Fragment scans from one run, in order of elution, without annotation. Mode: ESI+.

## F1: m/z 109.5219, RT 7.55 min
• 87.0044 [999]
• 96.0097 [118]
• 77.9992 [116]
• 69.0453 [67]
• 72.9376 [50]
• 98.0139 [41]

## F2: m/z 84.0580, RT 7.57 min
• 84.0559 [999]
• 56.0502 [502]
• 73.9209 [41]
• 53.0450 [36]

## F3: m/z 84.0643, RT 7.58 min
• 56.0502 [999]
• 57.9019 [55]

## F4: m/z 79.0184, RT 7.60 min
• 79.0217 [999]
• 63.9985 [473]
• 61.0113 [219]
• 71.3064 [76]
• 52.0327 [52]
• 72.2031 [50]
• 75.3107 [47]
• 54.8440 [44]

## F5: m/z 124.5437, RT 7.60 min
• 83.0608 [999]
• 107.0606 [283]
• 84.0561 [199]
• 84.0449 [163]

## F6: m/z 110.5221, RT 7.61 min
• 87.0044 [999]
• 88.0046 [414]
• 97.0098 [248]
• 77.9992 [131]
• 96.0097 [117]
• 69.0453 [110]
• 72.9377 [94]
• 99.0139 [86]
• 88.0233 [70]
• 56.9655 [58]
• 90.9482 [54]
• 93.0451 [44]

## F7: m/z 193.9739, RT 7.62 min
• 135.0441 [999]
• 58.0658 [241]
• 107.0494 [193]

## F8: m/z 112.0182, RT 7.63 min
• 89.0024 [999]
• 98.0076 [765]
• 112.0182 [329]
• 100.0117 [190]
• 77.0133 [93]
• 56.9655 [90]
• 86.0182 [76]
• 101.0115 [64]
• 88.0051 [48]
• 56.0503 [46]

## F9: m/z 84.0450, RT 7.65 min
• 84.0448 [999]
• 56.0502 [169]

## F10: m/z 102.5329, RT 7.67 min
• 56.9655 [999]
• 79.0184 [422]
• 88.0235 [141]
• 70.0264 [99]
• 70.0132 [92]
• 70.0305 [56]

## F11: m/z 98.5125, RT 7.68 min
• 56.9655 [999]
• 57.0455 [279]
• 56.0502 [72]
• 71.0497 [48]

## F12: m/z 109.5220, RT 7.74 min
• 87.0044 [999]
• 77.9992 [134]
• 96.0097 [107]
• 98.0138 [67]
• 69.0453 [66]
• 86.0068 [46]
• 72.9377 [42]

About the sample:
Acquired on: Q Exactive Plus
Preparation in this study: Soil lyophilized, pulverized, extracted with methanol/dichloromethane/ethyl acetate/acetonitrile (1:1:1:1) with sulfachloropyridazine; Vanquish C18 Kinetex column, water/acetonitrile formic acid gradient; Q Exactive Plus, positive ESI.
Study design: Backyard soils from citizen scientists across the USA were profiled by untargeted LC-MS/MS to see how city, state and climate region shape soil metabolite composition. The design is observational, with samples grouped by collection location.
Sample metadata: extract: methanol/dichloromethane/ethyl acetate/acetonitrile 1:1:1:1; setting: city: Blue Springs; state: MO; method: C18 reverse phase, positive mode, Q Exactive Plus; material: backyard soil
Study: Universtiy of Oklahoma USA soils 2019
Tags: soil, citizen science
MassIVE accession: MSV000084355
